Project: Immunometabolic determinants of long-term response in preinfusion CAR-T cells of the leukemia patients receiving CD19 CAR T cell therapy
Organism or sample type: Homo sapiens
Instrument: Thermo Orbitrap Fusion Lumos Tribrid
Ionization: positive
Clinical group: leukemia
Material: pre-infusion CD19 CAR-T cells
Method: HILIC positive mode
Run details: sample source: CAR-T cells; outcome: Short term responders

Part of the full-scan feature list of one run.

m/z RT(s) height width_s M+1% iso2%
258.1700 827 9.0e4 49 - -
182.0925 827 8.8e4 10 - -
537.5352 827 8.7e4 56 - -
135.0665 827 8.4e4 9 - -
216.1232 827 8.2e4 15 - -
190.1086 827 1.1e5 3 - -
225.1486 829 1.1e5 58 - -
366.3001 829 8.9e4 71 - -
113.1072 829 8.1e5 3 - -
159.1167 830 1.1e5 50 - -
142.0975 831 1.0e5 21 - -
119.0815 831 9.5e4 6 - -
385.2213 831 8.6e4 5 - -
115.1229 831 8.3e4 5 - -
113.1072 832 8.6e5 2 - -
372.2381 832 8.8e4 5 - -
255.1954 833 8.5e4 44 - -
131.0702 833 8.4e4 48 - -
278.1750 834 8.3e4 14 - -
176.0931 835 9.9e4 6 - -
81.0447 836 7.0e5 16 - -
163.0977 836 2.3e5 6 - -
167.0928 836 1.1e5 6 - -
113.1072 837 9.1e5 12 - -
351.2165 837 9.4e4 15 - -
269.2112 837 8.6e4 93 - -
285.1696 838 8.6e4 72 - -
367.2109 839 9.8e4 63 - -
188.9577 839 9.1e4 52 - -
400.3057 839 8.3e4 59 - -
344.2068 841 8.8e4 88 - -
404.2280 841 8.7e4 35 - -
140.0818 841 7.3e5 5 - -
97.0760 841 6.7e5 36 - -
100.0393 841 8.9e4 11 - -
282.2216 841 8.4e4 33 - -
344.2279 842 1.0e5 45 - -
309.2060 842 8.3e4 10 - -
182.0925 842 8.4e4 20 - -
216.1593 842 8.3e4 54 - -
408.2230 843 9.7e4 85 - -
432.2593 843 9.1e4 10 - -
138.0549 844 8.3e4 21 - -
414.3581 845 9.5e4 6 - -
239.1643 846 1.0e5 106 - -
122.0713 847 4.6e5 9 - -
161.0821 847 1.5e5 5 - -
165.0771 847 1.1e5 26 - -
100.0505 847 1.0e5 58 - -
125.0820 847 8.2e4 12 - -
210.1852 848 8.4e4 49 - -
136.0756 849 9.3e4 30 - -
84.0555 849 8.2e4 12 - -
113.1072 849 9.0e5 3 - -
111.0440 850 1.0e5 61 - -
245.1942 850 9.0e4 83 - -
397.2215 850 8.1e4 8 - -
204.1382 851 9.8e4 38 - -
277.1798 851 9.3e4 17 - -
156.1019 851 8.7e4 9 - -
381.1892 852 8.6e4 89 - -
406.2436 852 8.3e4 40 - -
184.2060 852 9.3e4 20 - -
154.0724 853 1.1e5 54 - -
269.0996 853 2.8e5 140 - -
309.2060 854 8.8e4 9 - -
355.1741 854 8.2e4 11 - -
330.1912 854 8.7e4 86 - -
167.9863 855 8.2e4 25 - -
234.1126 856 9.2e4 59 - -
394.2436 856 8.3e4 26 - -
186.2119 856 9.4e4 10 - -
178.1088 857 1.8e5 10 - -
190.1087 857 1.5e5 28 - -
110.0712 857 6.6e5 12 - -
112.0869 857 5.0e5 9 - -
126.1025 857 2.6e5 5 - -
192.1244 857 1.2e5 10 - -
153.1135 858 2.3e5 9 - -
86.0793 858 1.8e5 14 - -
165.1134 858 1.5e5 14 - -
251.2006 858 8.8e4 19 - -
177.1133 858 8.3e4 7 - -
176.0931 858 1.6e5 28 - -
154.0863 858 9.7e4 27 - -
279.1589 859 9.8e4 51 - -
385.1839 859 8.8e4 17 - -
114.0913 860 6.1e5 96 - -
207.1590 860 9.1e4 59 - -
400.3057 860 1.0e5 36 - -
370.3316 860 9.2e4 27 - -
114.1106 860 9.1e4 18 - -
360.2381 860 9.0e4 3 - -
448.2541 860 8.4e4 17 - -
182.0925 861 8.7e4 14 - -
113.0345 863 8.1e4 10 - -
123.0998 864 5.4e5 43 - -
111.0804 865 3.1e5 126 - -
352.1966 865 8.3e4 9 - -
186.2315 866 9.9e4 9 - -
197.1284 866 9.7e4 19 - -
371.1011 866 9.0e4 34 - -
180.1383 866 9.1e4 21 - -
402.2484 866 8.7e4 6 - -
161.1324 866 8.2e4 18 - -
228.1959 867 3.1e5 104 - -
135.0665 867 9.7e4 17 - -
436.2541 867 9.7e4 72 - -
97.0647 867 5.6e5 41 - -
335.2946 867 1.9e5 54 - -
271.1540 867 9.6e4 50 - -
256.1544 868 9.3e4 60 - -
182.1178 868 8.6e4 8 - -
267.1954 868 8.2e4 4 - -
186.2119 868 9.5e4 18 - -
418.2438 868 9.2e4 28 - -
277.1797 868 9.0e4 6 - -
185.1175 868 8.3e4 6 - -
350.2174 869 9.3e4 31 - -
367.2111 869 9.2e4 20 - -
358.1858 869 9.1e4 5 - -
184.1333 869 8.6e4 31 - -
314.1597 869 8.2e4 4 - -
179.1180 869 1.8e5 79 - -
178.2835 869 1.4e5 3 - -
385.1839 869 9.5e4 7 - -
424.3635 869 8.6e4 16 - -
172.1332 870 1.2e5 57 - -
137.0457 870 9.8e4 91 - -
372.3471 870 9.2e4 91 - -
106.0651 870 8.4e4 9 - -
404.2280 870 8.8e4 14 - -
96.0556 871 1.1e5 3 - -
226.1075 871 8.4e4 12 - -
214.1227 872 8.8e4 66 - -
169.1223 873 1.2e5 41 - -
210.1852 873 8.5e4 22 - -
178.2839 873 1.8e5 7 - -
140.0818 874 7.5e5 3 - -
151.0975 874 4.5e5 3 - -
126.1025 874 3.9e5 3 - -
179.0928 874 2.0e5 6 - -
178.1088 874 2.0e5 5 - -
161.0821 874 1.7e5 9 - -
229.1193 874 1.2e5 8 - -
134.0712 874 1.2e5 13 - -
125.0823 874 1.1e5 10 - -
142.0975 874 9.7e4 4 - -
234.1126 874 9.2e4 13 - -
119.0815 874 8.7e4 5 - -
102.0549 874 8.5e4 9 - -
197.1537 874 8.2e4 3 - -
110.0712 875 6.7e5 4 - -
112.0868 875 5.3e5 3 - -
163.0978 875 4.9e5 4 - -
137.0821 875 2.8e5 6 - -
136.0869 875 2.8e5 4 - -
190.1087 875 2.1e5 4 - -
128.0818 875 1.3e5 34 - -
165.0770 875 1.2e5 15 - -
177.1134 875 1.0e5 8 - -
79.0416 875 1.0e5 20 - -
120.0556 875 9.5e4 45 - -
192.1243 875 1.6e5 6 - -
243.1348 875 8.2e4 9 - -
198.1125 876 8.3e4 36 - -
216.1236 876 8.3e4 12 - -
114.0913 876 7.0e5 18 - -
282.2217 876 8.4e4 18 - -
526.4310 877 8.3e4 23 - -
278.1385 877 8.3e4 10 - -
141.0910 877 1.6e5 100 - -
230.0040 877 1.0e5 45 - -
186.2315 877 9.5e4 21 - -
135.0664 878 8.3e4 5 - -
165.1133 879 2.0e5 10 - -
138.1025 879 1.9e5 9 - -
204.1241 879 1.3e5 15 - -
142.0975 879 9.7e4 4 - -
120.0556 879 9.5e4 5 - -
230.1391 879 9.1e4 27 - -
128.1182 881 9.2e4 12 - -
225.1486 881 8.9e4 8 - -
147.1169 881 8.4e4 4 - -
159.0764 881 8.4e4 18 - -
99.0804 882 9.2e4 7 - -
229.2357 882 8.2e4 21 - -
369.2269 882 8.9e4 5 - -
114.1106 883 1.2e5 13 - -
278.1750 883 8.7e4 19 - -
255.1955 883 8.1e4 24 - -
202.1437 883 1.0e5 17 - -
140.0818 884 7.3e5 4 - -
122.0713 884 7.0e5 4 - -
179.0928 884 2.4e5 9 - -
235.1329 884 1.0e5 110 - -
302.1600 884 8.7e4 13 - -
163.0978 885 5.0e5 4 - -
176.0931 885 1.2e5 5 - -
152.0819 885 8.7e4 3 - -
